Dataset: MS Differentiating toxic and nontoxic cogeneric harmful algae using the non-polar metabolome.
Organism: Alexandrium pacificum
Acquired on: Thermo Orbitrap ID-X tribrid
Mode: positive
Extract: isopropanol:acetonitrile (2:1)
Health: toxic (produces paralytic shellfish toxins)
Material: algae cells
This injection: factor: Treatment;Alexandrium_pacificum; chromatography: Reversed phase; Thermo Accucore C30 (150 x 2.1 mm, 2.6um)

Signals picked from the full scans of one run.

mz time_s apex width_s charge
1579.364 489 3.4e6 4 1
980.864 489 2.8e6 4 -
1553.348 489 1.7e6 4 1
1090.904 489 1.6e6 4 1
741.654 489 1.5e6 4 1
1024.833 489 1.1e6 5 1
1700.474 489 1.0e6 10 -
1584.319 489 1.0e6 3 1
1558.304 489 5.9e5 4 1
904.833 490 4.5e6 6 1
727.638 490 3.1e6 4 1
1529.348 490 2.9e6 4 1
825.694 490 2.6e6 6 1
1508.288 490 1.6e6 4 1
1132.927 490 1.3e6 4 1
1068.895 490 1.2e6 5 1
1082.911 490 1.0e6 4 1
1534.303 490 8.9e5 5 1
1193.943 490 5.0e5 7 -
885.773 490 4.9e5 7 -
1681.410 490 4.8e5 3 1
726.643 491 1.4e6 4 1
742.674 491 1.4e6 6 1
1054.792 491 1.3e6 4 1
1118.911 491 1.2e6 4 1
1731.426 491 7.2e5 3 1
935.789 491 5.6e5 5 -
721.557 491 5.3e5 6 -
1053.788 491 1.1e6 5 -
849.774 491 6.7e5 7 -
1004.776 491 5.7e5 3 -
1114.901 492 1.6e6 18 -
884.770 492 9.6e5 6 -
932.807 492 9.1e5 4 1
982.822 492 2.6e6 4 1
1202.911 492 1.9e6 3 1
934.786 492 8.7e5 6 -
894.813 492 6.7e5 4 1
493.408 492 6.5e5 6 -
458.420 492 5.6e5 5 -
1822.497 492 5.3e5 3 1
958.822 493 4.1e6 4 1
1190.932 493 3.2e6 8 1
1214.932 493 2.4e6 8 1
1798.484 493 2.0e6 4 1
1088.885 493 1.9e6 9 1
1064.885 493 7.5e5 6 1
802.729 493 7.3e5 3 1
1240.948 493 7.1e5 4 1
920.828 493 7.1e5 4 -
1557.371 493 6.5e5 3 1
1560.318 493 6.2e5 2 1
1029.904 493 6.2e5 2 -
1146.876 493 5.1e5 3 -
1028.901 493 4.9e5 2 -
1195.888 493 5.6e5 4 1
954.791 494 4.2e6 4 1
972.802 494 3.7e6 4 1
1797.485 494 2.4e6 4 -
899.790 494 2.3e6 3 -
904.776 494 1.4e6 3 1
1794.485 494 1.4e6 4 1
1556.367 494 1.2e6 4 -
1168.939 494 9.3e5 9 -
1126.880 494 7.1e5 5 -
1605.380 494 7.1e5 5 1
1733.464 494 6.2e5 3 -
915.821 494 4.7e5 4 -
900.802 495 3.9e6 4 1
1782.476 495 1.1e6 7 1
1706.446 495 8.7e5 4 1
573.488 495 7.3e5 5 1
577.519 496 1.1e6 4 1
1832.494 496 8.3e5 6 -
853.717 496 7.6e5 7 -
888.802 496 5.9e5 4 -
943.715 496 5.1e5 7 -
851.710 496 3.9e6 8 -
1675.475 496 3.8e6 4 1
1018.880 496 2.9e6 6 1
978.848 496 2.6e6 4 1
926.853 496 1.9e6 6 -
928.833 496 1.4e6 6 1
945.858 496 1.3e6 4 -
1853.553 496 1.1e6 6 1
914.818 496 1.0e6 6 -
1649.460 496 9.5e5 4 1
551.503 496 8.9e5 4 -
959.874 496 8.8e5 4 -
1699.476 496 8.6e5 4 1
951.809 496 7.4e5 4 -
1730.446 496 7.2e5 6 -
965.836 496 5.5e5 3 -
173.448 497 1.8e6 4 -
929.748 497 1.8e6 7 -
1761.527 497 1.2e6 6 1
969.858 497 1.1e6 6 -
963.813 497 9.6e5 4 1
910.786 497 9.3e5 6 1
1685.495 497 7.8e5 3 1
1712.515 497 7.2e5 3 -
1542.250 497 5.1e5 3 -
1775.507 497 4.3e6 4 1
1756.462 497 1.5e6 5 1
1736.516 497 1.3e6 4 1
1732.456 497 9.4e5 6 -
1833.496 497 9.1e5 7 1
944.719 497 5.5e5 6 -
808.739 498 2.0e6 5 1
927.857 498 1.7e6 4 1
173.449 498 1.5e6 5 -
964.833 498 1.0e6 5 -
940.869 498 1.0e6 7 1
1780.461 498 8.3e5 3 1
1735.513 498 7.8e5 6 -
938.817 498 6.7e5 6 -
623.504 498 6.0e5 5 -
952.833 498 1.3e6 3 1
1806.477 498 1.2e6 4 1
960.829 498 7.8e5 4 -
880.776 498 7.6e5 4 -
906.791 498 6.4e5 4 1
995.729 498 6.2e5 7 -
852.713 499 2.3e6 8 -
1008.838 499 2.3e6 4 1
782.723 499 1.2e6 4 1
1731.450 499 9.5e5 4 -
1116.912 499 8.0e5 7 -
1152.895 499 4.1e6 4 1
1166.932 499 2.6e6 10 1
1050.848 499 1.7e6 4 1
792.781 499 9.8e5 5 1
940.833 499 6.6e5 4 1
978.885 500 1.7e6 3 1
992.901 500 1.0e6 3 1
879.886 500 7.9e5 3 -
1001.831 500 6.5e5 4 -
1115.904 500 1.4e6 10 -
914.765 500 8.4e5 4 -
828.744 500 7.1e5 4 -
893.901 500 5.7e5 2 1
1241.951 500 5.3e5 5 -
1869.505 501 1.4e6 4 1
1221.903 501 7.8e5 5 1
977.828 501 6.6e5 4 -
1192.948 502 3.6e6 8 1
953.757 502 2.7e6 4 1
834.755 502 1.1e6 8 1
1044.895 502 8.7e5 5 1
1058.911 502 7.6e5 4 1
1068.895 502 7.4e5 4 1
913.762 502 7.3e5 7 -
1868.504 502 6.7e5 4 -
1096.860 502 5.0e5 7 -
1243.967 502 2.0e6 9 1
1032.896 502 1.5e6 10 1
979.773 502 1.0e6 4 1
1197.903 502 8.9e5 7 1
1026.849 502 5.6e5 6 1
1082.911 502 5.1e5 4 1
1003.773 503 1.0e6 4 1
1142.931 503 1.6e6 9 -
1095.856 503 7.7e5 7 -
1247.919 503 6.5e5 6 1
1242.964 504 2.2e6 9 -
1091.904 504 1.7e6 14 1
1034.854 504 6.6e5 4 1
972.801 504 6.4e5 4 -
994.880 504 2.5e6 4 1
1008.895 504 1.9e6 4 1
1126.880 504 1.7e6 4 1
413.266 504 8.3e5 6 1
436.342 504 5.2e5 8 1
1145.872 504 4.7e5 7 1
929.757 505 2.8e6 4 1
903.741 505 1.6e6 4 1
968.864 505 1.3e6 4 1
952.833 505 8.8e5 4 1
1005.788 505 7.3e5 3 1
877.726 505 2.2e6 4 1
982.880 505 1.0e6 4 1
1070.911 505 6.2e5 4 1
942.848 506 2.6e6 5 1
1140.917 506 2.4e6 17 -
880.797 506 2.3e6 4 1
956.864 506 1.9e6 4 1
861.774 506 9.2e5 11 -
936.802 507 7.6e5 7 1
1729.521 507 5.8e5 4 1
876.802 507 2.0e6 4 1
750.734 507 8.8e5 5 1
1677.491 507 7.3e5 4 1
1703.507 507 5.5e5 3 1
860.770 508 1.8e6 8 -
852.782 508 4.8e5 5 -
851.780 508 2.6e6 9 1
1218.964 508 1.9e6 10 1
1658.446 508 1.8e6 6 1
910.786 508 1.5e6 5 1
804.744 508 1.2e6 5 1
549.488 508 1.1e6 5 1
864.802 508 9.2e5 5 1
820.813 508 9.2e5 4 1
828.744 508 8.6e5 4 -
938.817 508 8.5e5 4 1
895.698 508 7.8e5 4 1
904.832 508 7.3e5 5 1
863.781 508 5.8e5 4 -
1580.187 508 4.7e5 6 1
1632.431 509 3.5e6 4 1
1024.833 509 3.4e6 4 1
878.817 509 1.7e6 4 1
1268.979 509 1.1e6 11 -
859.715 509 5.2e5 4 -
1044.895 509 5.0e5 6 -
801.695 509 2.6e6 6 1
1606.416 509 1.8e6 4 1
523.472 509 1.4e6 4 1
1213.032 509 7.9e5 4 1
1942.522 509 7.2e5 4 -
173.449 509 6.8e5 6 -
1090.901 510 2.2e6 14 -
1943.524 510 1.4e6 4 1
1280.958 510 1.1e6 4 1
1575.445 510 1.1e6 3 1
843.684 510 7.2e5 5 -
551.503 510 4.8e5 6 1
1679.506 510 2.3e6 6 1
1141.920 510 1.9e6 11 -
1269.983 510 1.1e6 11 -
577.519 510 8.5e5 6 1
902.816 510 7.8e5 4 -
1713.527 510 6.3e5 5 1
1687.511 510 5.8e5 3 1
858.791 511 3.2e6 4 1
916.797 511 2.6e6 4 1
978.885 511 9.5e5 5 1
992.901 511 6.7e5 4 -
952.869 512 8.0e5 6 1
928.869 512 5.3e5 4 1
913.762 512 4.7e5 4 -
1705.522 512 1.2e6 4 1
1684.462 512 8.3e5 6 1
886.786 512 7.9e5 5 1
1068.916 512 6.3e5 5 1
906.791 512 5.7e5 5 1
966.885 512 5.3e5 4 1
902.817 513 2.9e6 4 1
1036.869 513 2.1e6 4 1
1731.537 513 1.0e6 4 1
977.757 513 5.1e5 4 1
1116.917 513 3.6e6 16 1
968.864 513 8.8e5 4 1
1245.983 513 8.2e5 7 -
982.880 513 6.7e5 4 1
930.849 513 6.6e5 6 1
1710.477 513 6.4e5 4 1
776.749 513 5.6e5 7 -
1076.864 513 5.6e5 4 1
575.503 513 5.0e5 4 -
1098.875 514 8.6e5 6 -
877.805 514 8.2e5 3 -
1186.995 514 4.7e5 8 -
1092.917 514 4.1e6 8 1
1121.872 514 8.8e5 10 1
960.838 514 8.6e5 4 1
1270.986 514 5.8e5 10 1
728.659 515 9.6e5 4 1
903.741 515 8.3e5 5 1
1171.966 515 7.7e5 6 1
1213.010 515 6.9e5 8 1
1147.887 515 1.6e6 7 1
1097.872 515 1.3e6 7 -
413.266 516 8.4e5 7 -
1162.995 516 7.3e5 6 1
1133.851 516 1.1e6 4 1
878.797 516 9.6e5 11 1
1159.866 516 8.5e5 3 1
1220.974 516 6.7e5 14 -
1227.026 516 5.4e5 7 1
1224.989 516 4.7e5 4 1
1198.974 517 5.2e5 4 1
900.838 517 5.0e5 3 1
830.760 518 3.9e6 4 1
976.832 518 2.5e6 4 1
862.786 518 1.3e6 7 -
905.757 518 6.6e5 4 1
1078.895 519 1.9e6 5 1
994.916 519 1.8e6 4 1
915.778 519 1.5e6 5 1
970.880 519 8.1e5 6 1
863.790 519 6.4e5 7 -
984.895 519 6.3e5 5 1
938.854 519 5.8e5 5 1
1706.526 519 5.3e5 5 -
980.901 520 2.6e6 5 1
1020.896 520 2.4e6 6 1
889.762 520 2.0e6 6 1
955.773 520 1.8e6 6 1
1034.911 520 1.7e6 4 1
1741.559 520 8.6e5 4 1
1066.901 520 6.8e5 12 1
913.832 520 6.7e5 4 -
1817.590 520 5.4e5 4 1
968.901 520 3.0e6 4 1
1040.885 520 7.7e5 9 1
1731.538 520 7.3e5 4 1
1791.574 520 6.6e5 3 1
800.750 520 6.1e5 4 1
930.849 520 5.8e5 4 1
904.824 520 5.6e5 3 -
173.449 520 4.7e5 6 -
836.771 521 3.0e6 4 1
1781.554 521 1.7e6 4 1
810.755 521 8.5e5 6 1
1044.895 521 6.0e5 3 1
1786.509 521 5.9e5 4 1
978.849 521 5.6e5 6 -
981.867 521 4.8e5 5 1
1831.570 521 9.4e5 4 1
945.731 521 4.8e5 6 1
953.837 522 1.0e6 5 1
898.786 523 3.9e6 5 1
952.834 523 1.1e6 3 -
754.729 524 1.2e6 4 1
1072.927 524 1.8e6 4 1
1028.863 524 6.4e5 3 1
1007.804 525 2.6e6 4 1
808.776 525 1.7e6 5 1
1086.942 525 1.4e6 4 1
1030.880 525 7.0e5 3 1
861.731 525 6.1e5 4 1
856.776 525 3.6e6 4 1
981.788 525 1.9e6 4 1
1123.888 525 1.4e6 10 1
1060.927 525 1.2e6 4 1
1189.011 525 7.7e5 12 1
1203.026 525 5.3e5 12 1
1096.939 525 4.7e5 11 -
1046.911 526 1.5e6 4 1
878.854 526 5.5e5 4 1
1026.849 526 1.6e6 4 1
1070.932 526 8.6e5 5 1
806.760 526 7.9e5 5 1
1196.975 526 7.6e5 10 -
1199.919 527 5.6e5 9 1
1120.945 528 1.3e6 5 -
1416.159 528 1.2e6 4 1
980.901 528 6.2e5 4 1
1215.026 528 6.0e5 9 1
1122.955 528 5.8e5 4 -
1144.948 528 4.3e6 13 1
369.352 528 2.4e6 4 1
1194.964 528 2.3e6 15 -
1042.901 528 1.8e6 7 1
1173.903 528 1.3e6 10 1
413.266 528 1.2e6 9 1
1149.903 528 1.1e6 9 1
860.807 528 1.1e6 4 1
719.574 528 1.0e6 4 1
912.829 528 8.9e5 4 -
1220.979 528 7.5e5 12 1
1229.042 528 5.6e5 6 1
1000.833 529 2.6e6 4 1
1239.026 529 6.9e5 8 1
926.817 530 4.1e6 4 1
905.757 530 8.4e5 3 1
984.896 530 6.0e5 5 1
1080.911 530 5.2e5 4 1
970.880 530 8.9e5 4 1
1573.386 530 4.9e5 3 1
1547.371 531 6.1e5 3 1
1069.920 531 9.3e5 24 -
904.833 532 3.3e6 4 1
1735.569 532 2.7e6 3 1
1195.967 532 2.0e6 16 -
908.807 532 1.4e6 5 1
880.814 532 1.2e6 3 1
932.864 532 1.0e6 6 1
1741.560 532 8.7e5 3 1
924.732 532 4.7e5 6 -
952.869 532 1.9e6 4 1
1714.510 532 1.6e6 4 1
887.746 532 1.4e6 7 1
577.519 532 1.3e6 4 1
848.844 532 1.2e6 7 1
1715.544 532 9.1e5 4 1
1740.525 532 6.9e5 4 1
778.765 533 1.3e6 8 1
966.885 533 1.0e6 6 1
173.449 533 7.5e5 6 -
892.833 533 7.5e5 6 1
1241.064 533 6.8e5 4 1
1665.528 533 5.2e5 3 1
863.862 533 4.9e5 8 -
1657.523 534 2.1e6 4 1
1688.494 534 1.7e6 4 1
551.504 534 8.9e5 5 1
902.854 534 8.0e5 6 1
923.729 534 6.7e5 4 -
